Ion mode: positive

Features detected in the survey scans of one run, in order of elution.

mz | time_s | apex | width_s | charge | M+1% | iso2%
305.924 | 1123 | 8.1e0 | 4 | - | - | -
142.728 | 1123 | 5.1e0 | 4 | - | - | -
116.961 | 1124 | 7.1e0 | 3 | - | - | -
160.992 | 1124 | 1.6e1 | 4 | - | - | -
107.958 | 1125 | 1.4e1 | 5 | - | - | -
277.925 | 1125 | 7.1e0 | 4 | - | - | -
186.964 | 1126 | 2.7e1 | 5 | - | - | -
184.991 | 1126 | 1.2e1 | 7 | - | - | -
137.972 | 1126 | 1.0e1 | 4 | - | - | -
363.797 | 1127 | 7.1e0 | 3 | - | - | -
142.970 | 1128 | 3.7e1 | 14 | - | - | -
174.035 | 1128 | 5.1e0 | 5 | - | - | -
141.912 | 1128 | 5.1e0 | 4 | - | - | -
158.003 | 1128 | 7.1e0 | 7 | - | - | -
117.941 | 1130 | 4.0e1 | 9 | - | - | -
246.873 | 1130 | 1.5e1 | 5 | - | - | -
112.964 | 1130 | 4.1e0 | 3 | - | - | -
100.939 | 1131 | 1.6e1 | 13 | - | - | -
160.996 | 1131 | 1.9e1 | 8 | - | - | -
116.962 | 1132 | 8.1e0 | 5 | - | - | -
156.972 | 1132 | 6.9e0 | 5 | - | - | -
135.951 | 1132 | 3.7e1 | 8 | - | - | -
146.945 | 1132 | 1.6e1 | 4 | - | - | -
163.957 | 1132 | 1.5e1 | 5 | - | - | -
258.893 | 1133 | 2.2e1 | 4 | - | - | -
102.093 | 1133 | 1.1e1 | 3 | - | - | -
107.074 | 1134 | 6.1e0 | 4 | - | - | -
144.963 | 1134 | 9.1e0 | 4 | - | - | -
111.034 | 1134 | 6.1e0 | 3 | - | - | -
306.909 | 1134 | 5.1e0 | 3 | - | - | -
130.972 | 1135 | 3.1e1 | 8 | - | - | -
185.992 | 1135 | 1.4e1 | 5 | - | - | -
114.967 | 1135 | 1.3e1 | 3 | - | - | -
156.008 | 1135 | 7.4e0 | 3 | - | - | -
177.996 | 1137 | 9.1e0 | 2 | - | - | -
184.987 | 1137 | 7.1e0 | 5 | - | - | -
101.964 | 1137 | 5.9e0 | 4 | - | - | -
281.052 | 1137 | 4.1e0 | 6 | - | - | -
126.961 | 1137 | 5.2e0 | 3 | - | - | -
111.970 | 1137 | 4.6e0 | 3 | - | - | -
